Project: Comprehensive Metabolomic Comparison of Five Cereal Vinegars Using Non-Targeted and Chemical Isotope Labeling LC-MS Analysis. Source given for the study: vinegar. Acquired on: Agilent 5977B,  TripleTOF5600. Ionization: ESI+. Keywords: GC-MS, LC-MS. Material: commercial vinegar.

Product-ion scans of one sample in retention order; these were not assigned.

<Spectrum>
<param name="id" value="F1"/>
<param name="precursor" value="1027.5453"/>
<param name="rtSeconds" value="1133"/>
<Mz>183.153 299.171 338.139 381.258 423.199 423.219 464.264 509.305 536.297 564.301 577.325 577.363 621.319 678.321 678.359 749.336 749.375 749.411 787.491 862.441 862.479 862.537 1009.562 1027.538</Mz>
<rel>3 4 5 3 3 10 4 5 6 23 27 10 17 2 19 6 30 14 14 20 50 6 9 100</rel>
</Spectrum>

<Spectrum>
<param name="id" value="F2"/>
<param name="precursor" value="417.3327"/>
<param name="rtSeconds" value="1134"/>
<Mz>72.083 79.060 86.101 137.066 146.026 148.082 151.012 153.053 167.065 181.049 203.081 239.177 240.146 295.085 353.223 384.081 399.315 417.327</Mz>
<rel>4 9 5 24 12 19 25 13 53 100 29 24 16 18 39 10 20 63</rel>
</Spectrum>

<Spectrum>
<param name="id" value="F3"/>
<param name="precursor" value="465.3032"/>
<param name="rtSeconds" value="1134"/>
<Mz>86.096 86.103 137.049 163.038 279.232 297.259 322.169 356.106 429.191</Mz>
<rel>9 4 32 18 100 56 33 35 29</rel>
</Spectrum>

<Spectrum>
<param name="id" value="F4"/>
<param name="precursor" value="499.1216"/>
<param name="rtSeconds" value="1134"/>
<Mz>120.078</Mz>
<rel>100</rel>
</Spectrum>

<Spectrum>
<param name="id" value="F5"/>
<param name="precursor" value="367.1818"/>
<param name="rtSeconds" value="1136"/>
<Mz>110.975 133.028 154.087 167.061 181.050 211.067 251.099 331.150 331.171 349.147 349.200</Mz>
<rel>23 6 13 21 61 86 51 39 39 20 100</rel>
</Spectrum>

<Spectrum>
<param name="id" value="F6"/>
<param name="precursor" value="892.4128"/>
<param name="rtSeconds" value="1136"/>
<Mz>70.064 70.074 120.079 217.134 241.074 263.134 263.145 370.118 370.138 376.215 426.193 471.158 471.184 489.204 517.164 517.192 517.231 602.284 630.268 630.298</Mz>
<rel>3 3 10 15 12 48 29 27 26 8 64 6 8 31 18 99 9 6 100 42</rel>
</Spectrum>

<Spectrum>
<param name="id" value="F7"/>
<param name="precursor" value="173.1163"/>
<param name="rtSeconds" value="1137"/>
<Mz>55.934 55.942 69.044 90.904 131.928</Mz>
<rel>5 7 5 100 26</rel>
</Spectrum>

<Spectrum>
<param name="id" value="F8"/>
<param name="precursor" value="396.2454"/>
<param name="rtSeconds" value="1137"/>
<Mz>72.085 86.099 96.046 105.037 110.100 138.091 140.108 147.038 166.083 186.144 202.133 223.108 237.151 237.167 265.145 314.221 350.143 378.249</Mz>
<rel>27 20 12 13 22 60 100 20 33 23 12 25 39 29 96 22 24 16</rel>
</Spectrum>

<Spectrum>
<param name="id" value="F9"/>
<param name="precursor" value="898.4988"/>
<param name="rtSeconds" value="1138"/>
<Mz>271.167 299.159 407.276 435.256 521.309 549.292 549.312 577.326 620.306 620.317 620.348 733.387 733.425 880.504 898.498</Mz>
<rel>4 19 18 9 5 58 42 5 17 11 64 24 100 60 37</rel>
</Spectrum>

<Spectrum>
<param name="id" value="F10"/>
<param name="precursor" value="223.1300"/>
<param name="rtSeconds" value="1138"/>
<Mz>73.049 115.004 116.982 118.998 132.013 132.921 133.013 148.948 149.022 160.958 162.931 162.969 164.985 175.977 188.984 189.022 191.001 207.032 209.006</Mz>
<rel>6 4 3 5 2 2 6 2 3 7 2 11 7 5 6 8 76 100 3</rel>
</Spectrum>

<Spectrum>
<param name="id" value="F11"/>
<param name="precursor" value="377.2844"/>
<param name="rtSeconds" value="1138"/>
<Mz>70.072 71.090 81.069 99.081 130.070 217.071 234.163 305.249</Mz>
<rel>55 55 20 44 100 32 67 77</rel>
</Spectrum>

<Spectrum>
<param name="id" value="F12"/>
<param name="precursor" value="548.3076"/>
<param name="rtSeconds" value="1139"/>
<Mz>502.234</Mz>
<rel>100</rel>
</Spectrum>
